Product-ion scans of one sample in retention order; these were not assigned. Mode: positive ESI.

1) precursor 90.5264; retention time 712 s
88.0047 100
87.0046 13
84.9462 12

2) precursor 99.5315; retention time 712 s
88.0047 100
97.0099 36
87.0046 9
80.9456 5
90.9482 2
81.0705 2

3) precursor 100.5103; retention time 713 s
89.0024 100
98.0077 42
83.0497 6
83.0861 4
88.0047 3
86.9415 2
82.9424 2

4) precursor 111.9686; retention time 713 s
89.0025 100
88.9529 62
111.9686 46
98.0077 30
88.0048 7
106.9632 4

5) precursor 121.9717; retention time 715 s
116.9664 100
80.9456 93
98.9560 24

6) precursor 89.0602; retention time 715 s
87.0046 100

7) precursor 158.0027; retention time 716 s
125.0027 100
106.9923 97
111.9686 30
97.0081 27
113.9640 7
129.9789 7
102.0918 6
158.0041 5
88.9529 4
139.9630 4

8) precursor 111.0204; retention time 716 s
88.0048 100
97.0099 30
87.0046 16

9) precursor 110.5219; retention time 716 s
87.0045 100
88.0047 17
97.0099 5
90.9482 5
96.0097 4

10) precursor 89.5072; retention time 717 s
87.0045 100
87.5061 3

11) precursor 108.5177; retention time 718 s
86.0069 100
88.0047 27
81.0704 12
85.0072 11
95.0123 7
97.0101 6
80.0581 4
88.9528 3
81.0341 2

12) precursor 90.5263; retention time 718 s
88.0047 100
87.0045 17
84.9461 12

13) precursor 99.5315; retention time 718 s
88.0047 100
97.0100 37
87.0045 10
80.9457 7
81.0704 7
84.9461 4
90.9482 3

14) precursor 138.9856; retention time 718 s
115.9704 100
138.9859 72
116.9722 27
113.9640 17
97.9597 12
121.0287 9
114.9710 3
98.9618 3
90.9484 3
131.9743 2
83.0498 2
93.0706 2

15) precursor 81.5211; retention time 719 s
81.0176 100
81.0705 94
80.9458 10

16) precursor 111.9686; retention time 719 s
88.9528 100
89.0024 99
111.9686 60
98.0076 35
106.9635 9
88.0046 7
102.0222 3
97.0099 3
80.9455 3

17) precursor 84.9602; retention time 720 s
85.0401 100
85.0765 18
85.0653 9
84.9602 7

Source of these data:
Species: Streptomyces albus
Mass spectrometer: Q Exactive
Preparation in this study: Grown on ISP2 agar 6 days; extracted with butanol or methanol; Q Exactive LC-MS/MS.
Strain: J1074
Time: 6 days
Medium: ISP2 agar
Title: Streptomyces albus J1074
MassIVE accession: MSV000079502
